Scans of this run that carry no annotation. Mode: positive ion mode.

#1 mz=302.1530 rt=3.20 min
mz_values: [70.070,86.100,110.076,114.059,115.058,116.075,120.087,125.075,130.069,132.085,133.088,142.069,144.085,159.096,160.082,160.099,170.063,231.124]
intensity_values: [52,43,42,74,34,54,39,52,167,373,41,80,78,1000,38,73,136,108]

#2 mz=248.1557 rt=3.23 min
mz_values: [84.085,91.059,107.053,110.075,112.116,113.075,119.053,120.061,131.054,155.122,156.126,179.089,182.077,207.084,210.071,211.079,225.095,226.097]
intensity_values: [171,129,181,58,243,123,97,110,105,647,65,89,98,77,179,64,1000,180]

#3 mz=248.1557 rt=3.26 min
mz_values: [84.085,91.059,103.058,107.053,112.116,113.075,119.054,120.061,131.053,155.122,179.090,182.075,207.085,210.071,223.031,225.095,226.098,241.042]
intensity_values: [152,91,67,153,226,136,81,91,128,587,68,79,71,151,80,1000,126,77]

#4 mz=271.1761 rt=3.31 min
mz_values: [84.085,107.054,108.057,112.116,113.075,121.069,129.141,134.077,135.047,135.083,148.053,150.071,155.122,156.127,163.079,165.095,191.074,206.123]
intensity_values: [177,1000,70,434,161,114,65,64,171,60,65,478,543,58,237,227,354,105]

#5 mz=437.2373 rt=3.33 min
mz_values: [72.085,86.101,110.076,120.084,147.048,148.079,185.169,199.113,206.122,227.109,251.102,256.136,269.110,287.120,288.126,305.130,306.135,437.238]
intensity_values: [40,85,47,102,45,45,60,38,47,47,52,41,150,329,50,292,52,1000]

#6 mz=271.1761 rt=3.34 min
mz_values: [84.086,105.074,107.053,108.058,112.116,113.075,119.054,121.067,129.143,135.048,148.055,150.071,151.077,155.122,163.080,165.094,191.074,206.121]
intensity_values: [172,55,1000,56,374,131,42,50,60,167,60,482,90,596,201,175,323,144]

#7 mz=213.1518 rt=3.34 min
mz_values: [79.059,81.076,83.053,84.963,91.058,93.075,95.053,97.069,105.050,105.075,107.090,133.106,135.121,136.125,149.136,177.131]
intensity_values: [140,48,47,33,74,293,44,42,39,64,159,135,1000,101,65,36]

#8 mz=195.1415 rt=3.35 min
mz_values: [77.044,79.060,91.058,93.074,95.054,105.047,105.074,107.054,107.089,129.058,131.091,133.106,135.049,135.121,136.125,147.071,156.981,174.989]
intensity_values: [77,236,125,325,90,76,86,90,236,65,82,141,127,1000,107,93,69,96]

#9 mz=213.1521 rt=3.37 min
mz_values: [77.043,79.059,81.074,83.054,91.059,93.074,95.054,95.089,105.048,105.074,107.053,107.090,109.068,133.104,135.120,136.122,149.138,151.114]
intensity_values: [57,160,51,105,174,369,56,48,54,123,61,142,52,166,1000,113,79,57]

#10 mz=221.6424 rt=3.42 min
mz_values: [72.085,105.049,107.053,108.056,116.054,121.069,134.064,144.049,148.044,162.059,163.063,206.122,207.126]
intensity_values: [35,36,1000,74,53,58,117,105,54,680,62,246,42]

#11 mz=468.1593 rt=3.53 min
mz_values: [72.087,107.053,120.085,137.064,179.073,205.135,206.121,220.136,235.148,236.132,250.146,277.194,294.223,306.222,307.207,324.229,455.256,468.160]
intensity_values: [37,28,31,92,28,49,415,28,73,315,52,53,39,38,64,60,129,1000]

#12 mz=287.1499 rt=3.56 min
mz_values: [86.101,92.053,107.053,108.049,110.075,119.090,120.083,130.020,145.104,156.016,159.095,206.122,213.114,215.129,216.131,261.096,285.165,287.150]
intensity_values: [40,92,200,236,101,32,32,37,38,152,35,52,41,662,49,34,44,1000]

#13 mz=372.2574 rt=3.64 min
mz_values: [72.086,84.088,86.102,110.074,120.085,129.106,130.090,136.082,137.063,147.117,148.080,166.089,167.094,226.158,254.154,260.203,272.163,303.146]
intensity_values: [186,148,781,189,281,202,155,124,119,240,443,1000,166,117,297,158,142,410]

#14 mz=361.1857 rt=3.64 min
mz_values: [86.102,110.075,120.085,130.072,136.082,159.097,170.065,289.165,290.168,361.186]
intensity_values: [55,46,89,30,33,41,54,1000,113,781]

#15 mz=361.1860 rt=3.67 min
mz_values: [84.086,86.100,87.105,107.089,110.074,119.089,120.085,133.104,136.082,145.106,149.064,159.096,170.065,199.184,200.189,289.166,290.171,361.186]
intensity_values: [40,255,62,38,90,49,99,45,61,56,44,95,84,43,39,1000,180,943]

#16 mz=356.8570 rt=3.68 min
mz_values: [84.085,86.100,110.076,120.085,129.106,130.070,130.091,132.084,133.105,141.107,156.107,159.095,170.065,199.182,201.129,251.155,267.114,289.164]
intensity_values: [234,1000,598,259,157,254,112,271,124,107,158,335,185,235,306,105,119,244]

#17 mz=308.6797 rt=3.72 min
mz_values: [103.060,110.075,120.085,124.080,136.079,138.095,162.058,164.074,164.122,166.067,166.089,178.137,220.112,223.160,229.060,235.121,237.137,247.077]
intensity_values: [112,1000,315,142,236,248,116,411,142,226,103,137,155,181,110,109,109,101]

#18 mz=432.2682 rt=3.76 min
mz_values: [86.101,110.075,129.107,130.090,136.080,147.118,159.097,187.113,215.106,228.067,249.162,251.109,255.117,260.200,273.127,274.129,279.101,378.170]
intensity_values: [390,139,118,133,1000,223,161,329,329,817,147,123,141,213,628,149,431,225]

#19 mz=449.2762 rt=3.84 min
mz_values: [70.071,86.101,110.074,116.074,120.084,130.069,136.080,143.124,157.138,159.096,170.065,171.118,180.105,240.082,263.143,333.196,377.218,378.221]
intensity_values: [64,182,49,59,127,63,51,105,103,179,66,94,108,43,43,45,1000,155]

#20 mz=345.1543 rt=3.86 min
mz_values: [72.085,86.101,91.061,110.076,120.084,130.069,131.090,146.121,148.122,166.092,211.051,212.134,253.102,273.134,274.137,287.149,299.102,345.154]
intensity_values: [45,91,47,69,74,63,47,49,56,57,50,47,46,1000,188,90,47,967]

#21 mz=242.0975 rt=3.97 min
mz_values: [94.046,122.041,137.063,138.067,150.070,160.996,179.005,187.079,197.016,198.022,205.088,210.022,211.030,211.080,215.025,228.033,229.090,242.098]
intensity_values: [89,211,1000,97,111,201,366,83,496,76,64,64,69,111,334,60,101,70]

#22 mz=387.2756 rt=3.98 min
mz_values: [120.085,178.124,179.126,180.106,196.135,205.135,206.136,317.161,318.164,385.222]
intensity_values: [46,188,40,55,35,1000,122,312,56,32]

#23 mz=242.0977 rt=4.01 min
mz_values: [107.054,122.041,137.064,138.066,150.070,160.996,174.050,179.007,179.074,187.082,197.016,197.060,198.022,205.094,211.081,215.025,228.033,229.090]
intensity_values: [106,104,1000,134,70,158,58,401,56,85,442,49,79,68,97,229,58,101]

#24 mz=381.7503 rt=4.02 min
mz_values: [86.101,103.059,116.073,120.085,121.088,147.052,158.097,175.123,176.111,180.107,186.095,187.146,199.186,215.143,221.131,227.180,271.178,288.207]
intensity_values: [174,104,56,1000,89,53,82,179,232,67,53,215,179,92,79,78,113,87]

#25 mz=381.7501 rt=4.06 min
mz_values: [86.102,110.075,119.092,120.085,121.090,147.048,156.140,158.095,175.120,176.111,186.096,187.149,188.152,199.185,215.138,221.131,271.177,364.213]
intensity_values: [199,124,90,1000,145,121,88,116,206,318,110,229,118,102,80,108,128,84]

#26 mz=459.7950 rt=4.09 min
mz_values: [86.101,104.059,110.076,131.075,133.034,150.062,177.058,185.169,199.184,213.166,229.157,237.137,245.191,252.114,369.099,391.233,392.233,457.204]
intensity_values: [131,63,123,68,67,75,50,81,96,104,106,49,58,84,86,1000,78,51]

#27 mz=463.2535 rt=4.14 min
mz_values: [86.102,110.075,120.085,126.024,137.064,148.008,156.080,192.103,208.068,282.192,333.188,337.254,343.168,344.176,391.233,392.233,461.257,463.253]
intensity_values: [45,91,73,55,96,52,157,67,44,87,48,56,48,167,979,227,50,1000]

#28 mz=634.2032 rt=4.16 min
mz_values: [522.245,534.221,535.224,536.236,537.240,538.238,554.248]
intensity_values: [31,116,38,1000,314,84,79]

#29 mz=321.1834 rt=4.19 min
mz_values: [108.085,123.084,124.080,126.095,134.064,135.073,136.080,138.095,148.080,150.095,151.079,164.074,166.090,168.106,176.074,178.090,194.085,196.101]
intensity_values: [704,96,94,303,217,99,913,98,1000,995,609,115,527,746,153,366,642,311]

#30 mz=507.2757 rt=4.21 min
mz_values: [85.033,119.089,123.084,126.026,137.100,144.106,175.152,185.136,193.163,203.147,221.157,222.161,346.170,381.277,382.262,383.265,435.259,507.276]
intensity_values: [118,80,57,378,115,118,146,123,50,218,366,65,57,126,747,234,147,1000]

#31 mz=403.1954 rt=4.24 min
mz_values: [273.169,331.175,332.177,333.180,345.193,403.197]
intensity_values: [91,1000,138,35,91,773]

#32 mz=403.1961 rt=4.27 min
mz_values: [107.089,273.172,331.176,332.180,333.184,345.190,403.196]
intensity_values: [31,89,1000,151,31,85,912]

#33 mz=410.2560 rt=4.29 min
mz_values: [85.033,123.048,124.051,131.074,144.106,145.030,147.048,149.065,161.137,163.079,177.059,221.157,249.152,250.154,267.162,351.183,393.227,410.256]
intensity_values: [450,699,66,60,133,58,157,180,48,154,271,224,867,124,93,170,61,1000]

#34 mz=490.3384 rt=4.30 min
mz_values: [85.033,86.101,95.089,109.105,120.086,121.105,144.105,145.106,147.121,233.167,265.219,275.204,293.214,294.217,345.147,377.234,410.257,490.340]
intensity_values: [137,34,34,46,74,30,47,36,39,59,55,89,174,38,104,37,65,1000]

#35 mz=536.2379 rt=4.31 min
mz_values: [116.077,120.085,130.091,147.117,148.008,156.080,243.138,248.179,337.256,447.250,500.218,501.368,517.363,518.225,519.227,533.277,534.285,536.236]
intensity_values: [92,120,74,82,182,64,204,64,57,61,94,116,61,76,58,152,57,1000]

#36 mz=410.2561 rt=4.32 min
mz_values: [85.033,95.091,123.048,133.107,144.107,147.048,149.064,163.079,177.058,221.156,249.152,250.156,351.183,369.066,387.076,388.080,393.227,410.255]
intensity_values: [716,119,989,100,146,192,232,213,207,168,1000,133,281,200,262,109,122,983]

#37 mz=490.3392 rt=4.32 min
mz_values: [85.033,86.101,95.091,109.105,120.085,133.105,144.106,145.105,147.121,185.170,233.172,247.209,265.220,275.203,293.215,345.146,410.257,490.340]
intensity_values: [137,52,54,45,142,45,46,41,55,41,71,53,88,101,161,113,63,1000]

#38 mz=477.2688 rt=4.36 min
mz_values: [81.075,85.033,95.090,109.106,121.106,135.121,144.107,162.118,261.225,279.235,351.187,369.200,405.185,405.249,406.252,407.252,451.170,477.270]
intensity_values: [30,117,61,51,34,26,36,27,37,98,73,45,25,736,174,30,33,1000]

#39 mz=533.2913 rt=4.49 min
mz_values: [85.033,126.026,131.090,144.105,145.107,149.099,162.117,163.116,201.168,211.153,229.163,247.173,248.177,372.186,407.293,408.278,409.280,533.292]
intensity_values: [117,253,36,126,40,44,54,37,36,79,76,270,47,94,130,624,204,1000]

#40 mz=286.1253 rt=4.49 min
mz_values: [85.033,93.074,103.043,105.076,107.091,129.080,131.091,144.106,145.107,159.119,162.117,163.973,181.984,199.994,201.988,218.004,222.986,240.998]
intensity_values: [678,81,156,77,97,79,104,213,142,79,604,267,777,1000,76,279,81,195]

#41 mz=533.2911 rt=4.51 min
mz_values: [85.033,126.026,131.090,135.086,144.106,145.106,162.116,163.114,211.152,229.163,247.173,372.188,407.293,408.277,409.280,531.273,531.328,533.291]
intensity_values: [94,331,51,40,124,47,42,53,75,71,230,91,118,630,147,44,46,1000]

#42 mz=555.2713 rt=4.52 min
mz_values: [144.107,148.008,177.058,190.127,286.180,287.184,370.202,371.187,372.188,394.169,395.172,412.178,426.197,496.200,497.203,552.230,553.319,555.273]
intensity_values: [98,1000,58,92,259,58,128,315,64,265,70,58,158,389,115,65,60,861]

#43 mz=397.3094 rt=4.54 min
mz_values: [88.081,103.080,119.090,131.074,135.123,145.105,147.121,161.140,173.136,187.117,201.134,229.199,329.196,346.084,362.271,379.251,379.296,395.243]
intensity_values: [182,127,113,489,150,138,116,112,146,116,127,197,284,128,169,122,367,1000]

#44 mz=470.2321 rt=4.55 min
mz_values: [110.075,121.104,137.064,147.121,156.081,180.108,287.143,327.135,345.147,346.152,347.163,348.162,351.185,367.183,369.195,412.225,467.289,468.307]
intensity_values: [62,37,40,37,119,62,81,37,1000,215,139,41,111,70,58,40,38,185]

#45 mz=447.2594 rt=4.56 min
mz_values: [110.076,156.080,375.238,376.241,389.254,445.259,447.259]
intensity_values: [31,31,1000,201,41,98,999]

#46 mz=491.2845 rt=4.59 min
mz_values: [120.085,149.101,209.137,351.187,369.201,419.264,420.268,421.268,489.320,491.285]
intensity_values: [30,27,27,48,56,807,165,34,39,1000]

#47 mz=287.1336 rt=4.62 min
mz_values: [85.033,100.116,103.043,105.074,107.089,109.106,144.106,162.117,163.973,165.968,175.033,181.983,199.993,203.106,218.004,224.126,254.005,278.039]
intensity_values: [504,44,66,63,49,57,136,367,341,55,49,720,1000,52,267,56,79,65]

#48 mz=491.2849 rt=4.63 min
mz_values: [149.099,233.168,351.190,367.130,369.194,387.189,405.197,419.264,420.267,421.274,433.281,489.320,491.285]
intensity_values: [20,20,19,23,41,21,19,590,154,21,18,28,1000]

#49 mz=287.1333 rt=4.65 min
mz_values: [81.075,85.033,103.041,107.090,119.090,131.090,144.106,147.120,157.105,159.119,162.116,163.973,181.984,199.994,200.997,203.105,218.006,254.005]
intensity_values: [48,498,81,70,68,52,181,81,55,71,439,202,636,1000,57,86,171,65]

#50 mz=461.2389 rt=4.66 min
mz_values: [84.050,102.058,120.086,130.053,137.063,144.107,148.065,157.109,331.211,389.217,390.218,403.232,444.208,445.221,458.350,459.281,459.353,461.238]
intensity_values: [88,48,53,98,65,65,71,52,141,870,181,84,109,47,67,73,42,1000]

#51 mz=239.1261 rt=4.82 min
mz_values: [105.044,112.995,114.047,115.011,125.059,133.021,133.057,134.064,145.076,149.018,151.032,154.080,174.096,191.062,192.066,203.116,207.061,209.073]
intensity_values: [174,136,121,118,164,306,166,419,164,67,246,803,1000,262,75,535,100,384]

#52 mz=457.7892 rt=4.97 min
mz_values: [81.075,85.033,109.106,131.075,133.106,144.106,147.120,149.101,149.135,159.121,161.137,279.234,355.266,387.236,389.254,390.258,431.271,447.242]
intensity_values: [63,190,70,60,48,63,51,134,56,62,50,54,115,46,1000,99,57,87]

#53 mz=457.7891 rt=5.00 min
mz_values: [85.033,95.090,109.106,131.076,135.121,144.104,145.105,147.120,149.101,159.122,161.135,355.266,387.236,389.253,390.258,429.235,431.267,447.242]
intensity_values: [171,82,69,49,64,50,52,58,167,86,56,159,61,1000,110,61,90,124]

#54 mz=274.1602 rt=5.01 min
mz_values: [95.089,105.074,107.091,119.090,131.090,133.106,135.122,147.121,159.120,178.103,187.110,197.106,200.115,206.118,215.123,224.127,233.133,271.123]
intensity_values: [188,323,299,234,195,313,204,224,380,206,186,238,216,928,796,1000,402,202]

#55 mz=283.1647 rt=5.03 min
mz_values: [81.076,95.091,105.075,119.088,131.090,133.106,145.104,159.121,187.109,196.111,197.112,200.117,206.118,215.123,224.128,233.133,269.109,271.124]
intensity_values: [141,202,222,139,151,195,141,200,209,147,205,226,607,800,1000,296,178,169]

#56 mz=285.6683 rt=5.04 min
mz_values: [95.090,105.074,119.090,145.105,159.121,161.136,187.110,196.114,197.112,200.118,203.062,206.118,209.125,215.123,224.129,233.134,269.110,271.125]
intensity_values: [128,151,98,112,202,125,163,111,145,168,110,427,99,729,1000,345,116,106]

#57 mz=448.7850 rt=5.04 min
mz_values: [121.106,133.105,145.104,147.120,159.121,161.137,173.135,337.254,355.267,356.270,373.277,411.224,427.219,429.233,430.236,445.229,446.232,447.244]
intensity_values: [106,123,145,114,258,203,105,104,557,148,93,191,113,470,149,228,103,1000]

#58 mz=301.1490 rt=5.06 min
mz_values: [85.033,86.037,144.105,161.138,162.116,163.118,163.973,180.109,181.984,199.994,201.995,202.076,218.004,243.145,254.002,264.027,292.056]
intensity_values: [608,56,132,49,348,55,238,45,623,1000,43,39,257,48,73,42,41]

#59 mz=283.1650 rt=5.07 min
mz_values: [93.074,95.091,107.090,131.090,133.105,145.105,159.121,187.110,196.114,197.112,200.118,203.063,206.119,215.123,223.121,224.129,233.134,269.112]
intensity_values: [132,137,128,130,131,165,195,162,151,180,244,111,425,682,110,1000,250,137]

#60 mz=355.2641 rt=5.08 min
mz_values: [133.105,143.090,145.105,147.121,157.105,159.120,171.121,173.136,183.121,185.135,199.153,209.136,213.169,225.168,245.157,297.191,353.243,355.261]
intensity_values: [361,586,692,505,614,934,393,386,534,499,551,468,361,357,460,438,359,1000]

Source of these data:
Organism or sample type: Mus musculus
Mass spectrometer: impact
Preparation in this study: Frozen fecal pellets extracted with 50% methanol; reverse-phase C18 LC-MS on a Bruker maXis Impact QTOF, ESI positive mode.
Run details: infection phase: post; method: LC-MS C18 positive ESI, maXis Impact; treatment: Trypanosoma cruzi infection (CL+Luc); latitude and longitude as deposited: 32.84 N, 117.26 W; time: day 21 post-infection; health: Chagas disease (infected); material: feces; extract: 50% methanol
